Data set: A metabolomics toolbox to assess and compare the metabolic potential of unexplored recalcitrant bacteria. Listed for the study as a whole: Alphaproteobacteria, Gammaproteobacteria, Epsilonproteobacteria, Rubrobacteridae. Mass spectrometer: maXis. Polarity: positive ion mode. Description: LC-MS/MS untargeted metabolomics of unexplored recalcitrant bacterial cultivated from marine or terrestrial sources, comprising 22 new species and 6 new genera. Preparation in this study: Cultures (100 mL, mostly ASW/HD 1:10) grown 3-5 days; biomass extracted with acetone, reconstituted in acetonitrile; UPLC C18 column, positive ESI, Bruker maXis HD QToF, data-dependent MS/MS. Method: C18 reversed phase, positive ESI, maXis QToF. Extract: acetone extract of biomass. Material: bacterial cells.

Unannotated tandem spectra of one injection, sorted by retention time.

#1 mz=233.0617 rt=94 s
105.0131:100 147.0236:92 165.0340:69 123.0235:56 127.0373:44 191.0498:40 60.9863:24 87.0024:22 163.0190:9 102.9968:9 149.0387:8 121.0080:8 148.0269:7 147.0600:7 189.0345:7 78.9972:6 165.0710:6 128.0406:5

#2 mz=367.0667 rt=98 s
218.9951:100 217.9878:57 116.9635:38 132.9585:27 175.9767:22 72.9374:21 142.9536:19 176.9846:15 174.9684:13 193.9875:13 220.0007:12 113.9766:11 262.0132:10 200.9856:8 89.9395:8 129.9719:8 263.0216:7 217.0005:6 158.9753:6 69.9500:6 192.9790:5

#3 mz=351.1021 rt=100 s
203.0232:100 221.0340:33 98.9757:33 143.0017:19 100.9913:17 187.0283:14 247.0502:11 56.9649:9 161.0124:8 204.0272:7 205.0385:6 158.9965:6 265.0615:6 116.9867:5

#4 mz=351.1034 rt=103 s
203.0233:100 98.9756:36 221.0339:34 100.9912:23 143.0022:15 56.9647:10 187.0281:10 247.0502:9 204.0265:8 205.0397:7 158.9969:7 265.0604:6 161.0119:6 116.9865:5

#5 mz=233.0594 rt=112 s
105.0127:100 147.0236:83 165.0341:50 123.0234:43 191.0501:42 127.0367:41 60.9863:31 87.0022:15 149.0384:12 88.9922:8 165.0706:7 121.0081:6 78.9973:6 102.9965:5 147.0606:5

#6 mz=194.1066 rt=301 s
136.0647:100 145.0699:57 127.0594:25 96.9962:15 115.0069:14 155.0379:11 154.0752:9 173.0491:9 116.0484:9 118.0541:8 105.0386:5

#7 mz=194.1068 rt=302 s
136.0647:100 145.0702:57 127.0595:27 96.9960:15 118.0541:12 115.0071:12 155.0372:8 173.0484:8 116.0491:7 59.0489:4 154.0758:4

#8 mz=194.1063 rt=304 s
136.0646:100 145.0702:64 127.0595:34 115.0066:11 96.9965:10 118.0540:9 154.0752:9 173.0480:8 96.0333:8 155.0384:8 125.0538:6 116.0489:5 56.9649:5 59.0492:5

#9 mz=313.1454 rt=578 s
227.0899:100 209.0792:72 127.0368:11 210.0822:8 228.0929:8 213.0728:7

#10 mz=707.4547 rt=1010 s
707.4550:100 164.0092:8

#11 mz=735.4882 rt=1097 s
735.4886:100 592.5405:13 593.5425:5

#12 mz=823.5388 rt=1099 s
823.5400:100

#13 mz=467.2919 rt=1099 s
467.2912:100 255.2321:5

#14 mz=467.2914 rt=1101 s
467.2900:100

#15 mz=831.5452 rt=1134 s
831.5453:100 623.3269:1

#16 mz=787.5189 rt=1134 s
787.5182:100

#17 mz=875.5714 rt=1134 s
875.5702:100 595.3311:1

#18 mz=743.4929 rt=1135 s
743.4922:100 521.4580:2 463.2500:1

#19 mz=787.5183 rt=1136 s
787.5182:100 507.2775:1

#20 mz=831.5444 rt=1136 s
831.5444:100 551.3047:1

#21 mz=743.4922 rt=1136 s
743.4916:100 521.4568:1

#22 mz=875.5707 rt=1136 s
875.5710:100 595.3304:1

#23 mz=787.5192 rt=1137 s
787.5177:100 507.2762:1

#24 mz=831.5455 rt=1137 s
831.5446:100 551.3020:1

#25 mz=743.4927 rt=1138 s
743.4922:100 521.4592:1

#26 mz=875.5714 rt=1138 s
875.5702:100 595.3295:1

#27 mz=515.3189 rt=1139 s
515.3193:100 307.2631:3 133.0870:1

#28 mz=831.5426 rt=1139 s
831.5439:100

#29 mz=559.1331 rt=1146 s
559.1316:100 149.0193:4 226.9517:3

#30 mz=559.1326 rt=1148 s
559.1324:100 226.9525:4

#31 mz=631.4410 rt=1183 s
631.4401:100 226.9519:15 90.9772:4

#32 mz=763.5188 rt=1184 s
763.5186:100

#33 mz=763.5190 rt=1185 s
763.5184:100 226.9527:1

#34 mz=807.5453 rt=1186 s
807.5447:100 551.3027:1 265.9640:1

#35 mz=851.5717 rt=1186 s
851.5714:100 595.3309:1

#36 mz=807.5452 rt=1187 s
807.5454:100 551.3040:1 265.9625:1

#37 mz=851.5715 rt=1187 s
851.5718:100 595.3331:1 226.9523:1

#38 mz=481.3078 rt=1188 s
481.3067:100 283.2640:2

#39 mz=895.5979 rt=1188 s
895.5970:100 639.3536:1 226.9529:1 90.9764:1

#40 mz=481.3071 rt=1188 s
481.3073:100 283.2645:3

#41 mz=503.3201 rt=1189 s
503.3202:100 283.2637:3 501.3768:1

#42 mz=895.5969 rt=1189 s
895.5973:100 639.3559:2

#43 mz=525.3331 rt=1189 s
525.3331:100 283.2649:4 89.0596:1

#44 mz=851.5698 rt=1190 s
851.5726:100

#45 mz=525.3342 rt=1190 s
525.3326:100 283.2644:5 284.2664:1

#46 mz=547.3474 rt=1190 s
547.3460:100 283.2636:4 545.4037:1 284.2673:1

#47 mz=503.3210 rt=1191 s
503.3198:100 283.2644:3 501.3766:1

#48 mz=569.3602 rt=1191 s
569.3584:100 226.9516:9 90.9771:4 283.2637:3

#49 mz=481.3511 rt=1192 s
481.3503:100 481.3065:26 481.8083:12

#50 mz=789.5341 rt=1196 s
789.5336:100 507.2776:1

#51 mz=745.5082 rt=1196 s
745.5080:100 745.8846:1

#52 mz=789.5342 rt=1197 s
789.5341:100 507.2785:1 579.2995:1

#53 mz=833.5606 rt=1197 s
833.5598:100 551.3038:1 623.3232:1

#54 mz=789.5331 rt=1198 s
789.5340:100 507.2782:1 579.2991:1

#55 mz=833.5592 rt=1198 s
833.5601:100 551.3037:1 623.3254:1

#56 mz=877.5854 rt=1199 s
877.5867:100 595.3306:1 667.3505:1

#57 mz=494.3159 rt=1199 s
494.3150:100 309.2804:4 89.0602:1 133.0870:1 310.2830:1

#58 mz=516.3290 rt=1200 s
516.3280:100 309.2797:4 310.2828:1 89.0599:1

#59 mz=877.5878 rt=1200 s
877.5867:100 595.3318:1 667.3524:1

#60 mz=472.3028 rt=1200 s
472.3014:100 309.2800:5 89.0599:2 133.0858:1 310.2831:1 177.1129:1

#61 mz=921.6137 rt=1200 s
921.6114:100 639.3561:1 711.3780:1

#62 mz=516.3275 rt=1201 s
516.3265:100 309.2796:4 310.2830:1 89.0599:1 133.0863:1

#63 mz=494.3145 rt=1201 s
494.3134:100 309.2789:4 310.2822:1 89.0597:1 133.0860:1
